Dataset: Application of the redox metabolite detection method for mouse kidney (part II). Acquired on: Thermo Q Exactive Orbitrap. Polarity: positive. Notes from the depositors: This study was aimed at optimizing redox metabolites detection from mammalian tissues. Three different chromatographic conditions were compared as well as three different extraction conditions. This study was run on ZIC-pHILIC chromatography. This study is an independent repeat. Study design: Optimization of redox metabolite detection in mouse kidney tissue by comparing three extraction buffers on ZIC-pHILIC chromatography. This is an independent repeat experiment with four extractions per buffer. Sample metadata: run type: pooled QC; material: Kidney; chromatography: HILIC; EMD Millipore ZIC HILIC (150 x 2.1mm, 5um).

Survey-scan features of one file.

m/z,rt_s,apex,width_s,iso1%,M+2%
656.802,1186,1.5e5,31,-,-
645.811,1186,1.5e5,33,-,-
605.792,1186,1.4e5,33,-,-
700.767,1186,7.5e4,37,-,-
610.866,1186,7.4e4,42,-,-
402.882,1187,8.4e5,45,6,-
570.847,1187,4.8e5,43,10,-
526.883,1187,4.0e5,43,-,-
804.758,1187,2.8e5,37,-,-
822.793,1187,2.6e5,36,-,-
548.865,1187,2.5e5,45,-,-
128.949,1187,2.2e5,33,-,-
844.776,1187,2.0e5,36,-,-
791.794,1187,1.9e5,36,-,-
780.803,1187,1.9e5,34,-,-
601.847,1187,1.7e5,39,-,-
742.758,1187,1.7e5,39,-,-
674.839,1187,1.7e5,36,-,-
687.803,1187,1.5e5,34,-,-
853.795,1187,1.3e5,36,-,-
959.759,1187,1.0e5,34,-,-
908.747,1187,8.2e4,34,-,-
497.856,1187,8.0e4,36,-,-
128.960,1187,7.1e4,28,-,-
846.748,1187,6.2e4,27,-,-
614.811,1189,4.8e5,42,-,-
720.776,1189,3.4e5,39,-,-
738.812,1189,2.9e5,39,-,-
550.838,1189,1.3e5,34,-,-
166.975,1189,7.7e4,33,-,-
866.723,1189,6.3e4,40,-,-
561.829,1190,1.3e5,33,-,-
870.704,1190,7.7e4,34,-,-
157.083,1190,7.6e4,40,-,-
486.865,1192,4.8e5,45,-,-
583.811,1192,1.2e5,28,-,-
919.739,1192,6.5e4,31,-,-
689.774,1192,6.3e4,28,-,-
447.849,1193,1.1e5,40,-,-
620.825,1196,7.2e4,7,-,-
777.799,1196,6.8e4,7,-,-
662.817,1197,7.9e4,6,-,-
589.825,1197,7.2e4,13,-,-
651.825,1197,6.6e4,6,-,-
693.816,1197,6.3e4,10,-,-
674.749,1199,1.3e5,10,-,-
692.784,1199,1.1e5,9,-,-
798.748,1199,7.3e4,7,-,-
462.820,1200,4.7e5,10,-,-
568.785,1200,3.1e5,10,-,-
502.812,1200,2.6e5,9,-,-
608.802,1200,1.5e5,9,-,-
524.820,1200,1.4e5,12,-,-
630.785,1200,1.4e5,9,-,-
608.776,1200,1.3e5,10,-,-
546.803,1200,1.2e5,9,-,-
652.765,1200,1.2e5,15,-,-
714.767,1200,1.0e5,9,-,-
736.749,1200,9.4e4,9,-,-
586.821,1200,9.4e4,9,-,-
84.911,1200,9.0e4,39,-,-
648.822,1200,6.8e4,9,-,-
780.714,1200,6.7e4,6,-,-
820.731,1200,6.7e4,10,-,-
356.856,1202,8.2e5,12,-,-
396.848,1202,5.9e5,10,-,-
440.839,1202,2.1e5,10,-,-
418.856,1202,2.1e5,12,-,-
584.759,1202,1.8e5,9,-,-
542.857,1202,1.3e5,10,-,-
670.803,1202,1.3e5,10,-,-
502.838,1202,1.2e5,12,-,-
480.857,1202,9.3e4,13,-,-
690.722,1202,8.5e4,7,-,-
564.839,1202,8.4e4,7,-,-
224.912,1202,8.3e4,13,-,-
624.750,1202,7.2e4,9,-,-
334.874,1203,4.0e5,12,-,-
146.925,1203,3.1e5,15,-,-
268.902,1203,1.6e5,12,-,-
312.892,1203,1.6e5,13,-,-
518.787,1203,1.5e5,9,-,-
562.777,1203,1.1e5,9,-,-
668.741,1203,1.0e5,9,-,-
396.874,1203,9.5e4,12,-,-
708.758,1203,8.8e4,7,-,-
646.760,1203,8.7e4,9,-,-
186.918,1203,8.2e4,13,-,-
602.795,1203,8.1e4,6,-,-
624.776,1203,8.0e4,7,-,-
752.724,1203,7.7e4,9,-,-
292.882,1203,7.4e4,13,-,-
686.776,1203,6.7e4,7,-,-
222.917,1203,6.6e4,13,-,-
372.830,1205,5.1e5,10,-,-
412.822,1205,3.6e5,9,-,-
478.794,1205,3.3e5,10,-,-
540.794,1205,8.3e4,7,-,-
578.751,1205,8.2e4,7,-,-
218.895,1205,7.4e4,10,-,-
684.715,1205,7.3e4,6,-,-
518.812,1205,6.3e4,7,-,-
306.858,1206,7.7e5,9,-,-
428.797,1206,3.2e5,9,-,-
350.848,1206,3.1e5,9,-,-
494.768,1206,2.9e5,9,-,-
600.733,1206,1.6e5,7,-,-
456.813,1206,1.5e5,9,-,-
472.787,1206,1.5e5,7,-,-
534.761,1206,1.2e5,7,-,-
434.830,1206,1.1e5,10,-,-
308.856,1206,1.0e5,10,-,-
496.831,1206,1.0e5,7,-,-
558.831,1206,9.9e4,10,-,-
640.750,1206,9.9e4,6,-,-
390.801,1206,9.3e4,9,-,-
430.794,1206,8.7e4,6,-,-
550.735,1206,8.6e4,6,-,-
618.769,1206,8.2e4,7,-,-
500.870,1206,7.9e4,10,-,-
534.786,1206,7.8e4,7,-,-
374.827,1206,6.9e4,9,-,-
556.768,1206,6.8e4,6,-,-
678.707,1206,6.7e4,6,-,-
702.750,1206,6.5e4,7,-,-
700.689,1206,6.4e4,7,-,-
580.813,1206,6.3e4,9,-,-
496.766,1206,6.2e4,6,-,-
596.787,1206,6.2e4,6,-,-
78.956,1208,5.8e5,27,-,-
388.804,1208,3.6e5,10,-,-
510.742,1208,1.9e5,10,-,-
328.866,1208,1.5e5,12,-,-
450.804,1208,1.0e5,10,-,-
616.707,1208,1.0e5,9,-,-
512.805,1208,8.4e4,7,-,-
284.876,1208,8.2e4,9,-,-
412.848,1208,7.7e4,7,-,-
156.945,1208,7.6e4,21,-,-
594.726,1208,6.8e4,12,-,-
446.768,1208,6.7e4,10,-,-
200.894,1209,8.6e5,13,-,-
366.822,1209,2.7e5,10,-,-
444.770,1209,1.8e5,10,-,-
202.892,1209,1.4e5,12,-,-
488.762,1209,1.2e5,9,-,-
324.830,1209,1.1e5,12,-,-
574.805,1209,1.1e5,10,-,-
428.822,1209,1.1e5,10,-,-
178.903,1209,9.7e4,12,-,-
550.760,1209,9.1e4,7,-,-
612.761,1209,8.3e4,10,-,-
632.681,1209,7.9e4,7,-,-
734.698,1209,7.3e4,6,-,-
244.883,1209,6.3e4,10,-,-
322.832,1211,5.4e5,10,-,-
404.778,1211,2.7e5,10,-,-
344.840,1211,1.6e5,13,-,-
466.778,1211,1.2e5,10,-,-
590.779,1211,1.2e5,10,-,-
528.779,1211,9.0e4,10,-,-
406.776,1211,8.1e4,10,-,-
234.870,1211,7.3e4,18,-,-
650.717,1211,6.7e4,7,-,-
626.671,1211,6.6e4,6,-,-
368.820,1211,6.2e4,10,-,-
382.796,1212,3.3e5,15,-,-
284.837,1212,2.5e5,13,-,-
526.716,1212,1.7e5,10,-,-
542.690,1212,1.5e5,12,-,-
444.796,1212,1.4e5,12,-,-
460.745,1212,1.4e5,12,-,-
504.736,1212,1.3e5,9,-,-
340.804,1212,1.1e5,13,-,-
384.794,1212,9.9e4,13,-,-
628.735,1212,9.2e4,10,-,-
566.734,1212,8.3e4,10,-,-
750.673,1212,6.9e4,7,-,-
728.690,1212,6.4e4,10,-,-
338.806,1214,4.0e5,16,-,-
420.752,1214,2.4e5,18,-,-
544.753,1214,1.2e5,13,-,-
666.690,1214,8.9e4,9,-,-
766.647,1214,8.9e4,10,-,-
482.752,1215,1.4e5,15,-,-
644.709,1215,1.3e5,15,31,45
422.749,1215,9.0e4,16,-,-
606.753,1217,1.6e5,15,-,-
520.710,1217,1.3e5,13,-,-
362.811,1217,8.1e4,46,-,-
744.664,1217,7.3e4,24,-,-
784.619,1217,6.3e4,21,-,-
460.770,1218,2.4e5,48,-,-
560.727,1218,2.1e5,45,-,-
400.768,1218,1.4e5,46,-,-
558.664,1218,1.1e5,24,-,-
582.708,1218,9.7e4,18,-,-
522.771,1218,8.5e4,46,-,-
720.620,1218,6.4e4,15,-,-
356.778,1220,1.7e5,48,-,-
624.725,1220,1.2e5,46,-,-
820.574,1220,6.4e4,12,-,-
782.621,1221,9.6e4,22,-,-
462.768,1221,8.7e4,48,-,-
622.727,1223,2.5e5,45,-,-
498.726,1224,2.0e5,45,16,-
680.657,1224,9.2e4,36,-,-
736.595,1224,8.6e4,36,-,-
598.682,1226,1.4e5,40,-,-
600.680,1226,8.1e4,42,-,-
700.637,1226,7.7e4,42,-,-
798.595,1227,1.7e5,37,31,-
760.639,1227,1.5e5,39,41,-
588.690,1227,7.3e4,33,-,-
580.701,1227,6.4e4,36,-,-
398.770,1229,3.4e5,48,-,-
660.683,1229,2.3e5,40,-,-
492.692,1229,9.1e4,40,-,-
525.691,1229,7.4e4,31,-,-
587.691,1229,7.4e4,36,-,-
656.647,1229,7.4e4,28,-,-
754.567,1229,7.0e4,27,-,-
665.633,1229,6.9e4,21,-,-
738.625,1229,6.8e4,28,-,-
707.625,1229,6.7e4,21,-,-
679.659,1229,6.5e4,39,-,-
436.725,1230,2.3e5,45,-,-
177.879,1230,1.4e5,39,-,-
616.654,1230,1.2e5,28,-,-
636.639,1230,9.9e4,40,-,-
540.742,1230,9.5e4,30,-,-
176.883,1232,6.8e4,27,-,-
96.928,1233,4.8e5,34,-,-
138.919,1233,3.6e5,42,-,-
452.699,1233,2.0e5,28,-,-
716.611,1233,1.1e5,28,-,-
762.638,1233,1.1e5,40,-,-
554.654,1233,1.0e5,27,53,-
688.647,1233,7.9e4,30,57,-
538.681,1233,7.8e4,40,-,-
654.610,1233,7.1e4,33,-,-
515.699,1233,6.8e4,25,-,-
508.666,1233,6.8e4,28,-,-
606.669,1233,6.8e4,33,-,-
538.712,1233,6.4e4,24,-,-
276.831,1235,9.1e5,37,-,-
370.754,1235,5.1e5,31,-,-
638.700,1235,4.2e5,31,-,-
676.656,1235,3.2e5,28,-,-
234.840,1235,2.9e5,37,-,-
278.829,1235,2.8e5,34,-,-
438.788,1235,2.5e5,36,-,-
372.752,1235,2.4e5,30,-,-
478.742,1235,2.2e5,34,-,-
640.699,1235,2.2e5,31,-,-
180.871,1235,1.9e5,34,-,-
776.613,1235,1.7e5,28,30,85
714.613,1235,1.4e5,25,-,-
574.638,1235,1.2e5,39,-,-
814.569,1235,1.2e5,28,-,-
800.593,1235,1.2e5,34,-,-
438.724,1235,1.0e5,45,-,-
590.611,1235,1.0e5,25,-,-
454.697,1235,9.7e4,33,-,-
898.552,1235,9.3e4,34,-,-
440.786,1235,9.3e4,33,-,-
738.656,1235,8.9e4,25,-,-
876.571,1235,8.7e4,25,-,-
657.647,1235,8.5e4,25,-,-
737.625,1235,7.9e4,28,-,-
696.634,1235,7.8e4,21,62,-
836.551,1235,7.6e4,37,-,-
595.678,1235,6.6e4,24,-,-
592.609,1235,6.5e4,28,-,-
546.699,1235,6.3e4,18,-,-
854.522,1235,6.1e4,24,-,-
914.526,1235,6.1e4,24,-,-
414.744,1236,5.0e5,36,-,-
816.568,1236,8.8e4,28,39,-
637.669,1236,8.2e4,30,-,-
852.525,1236,7.4e4,27,-,-
646.655,1236,7.3e4,22,62,-
900.550,1236,7.1e4,36,-,-
576.701,1238,3.2e5,31,25,53
514.700,1238,2.6e5,30,-,-
416.742,1238,2.4e5,34,-,-
516.698,1238,1.3e5,28,-,-
318.783,1238,8.7e4,30,-,-
668.669,1238,7.5e4,24,-,-
669.669,1238,7.2e4,31,-,-
596.677,1238,6.8e4,21,-,-
860.596,1238,6.2e4,36,-,-
376.788,1239,8.5e5,34,-,-
476.744,1239,4.9e5,33,-,-
338.832,1239,3.9e5,36,-,-
378.786,1239,3.0e5,36,-,-
678.655,1239,1.9e5,30,-,-
614.656,1239,1.9e5,30,37,-
538.745,1239,1.7e5,33,-,-
552.656,1239,1.4e5,30,33,-
698.638,1239,1.3e5,39,-,-
652.612,1239,1.1e5,24,-,-
677.656,1239,7.9e4,25,-,-
140.917,1239,6.9e4,31,-,-
715.612,1239,6.3e4,24,-,-
752.568,1241,9.7e4,25,-,-
638.669,1241,8.4e4,27,66,-
780.614,1241,7.6e4,33,-,-
619.691,1241,7.1e4,33,-,-
642.698,1241,6.3e4,33,-,-
418.756,1242,1.0e5,40,-,-
719.647,1242,9.3e4,31,-,-
687.647,1242,7.7e4,28,-,-
557.690,1242,7.6e4,25,-,-
627.678,1242,6.6e4,22,-,-
336.810,1250,1.3e5,42,-,-
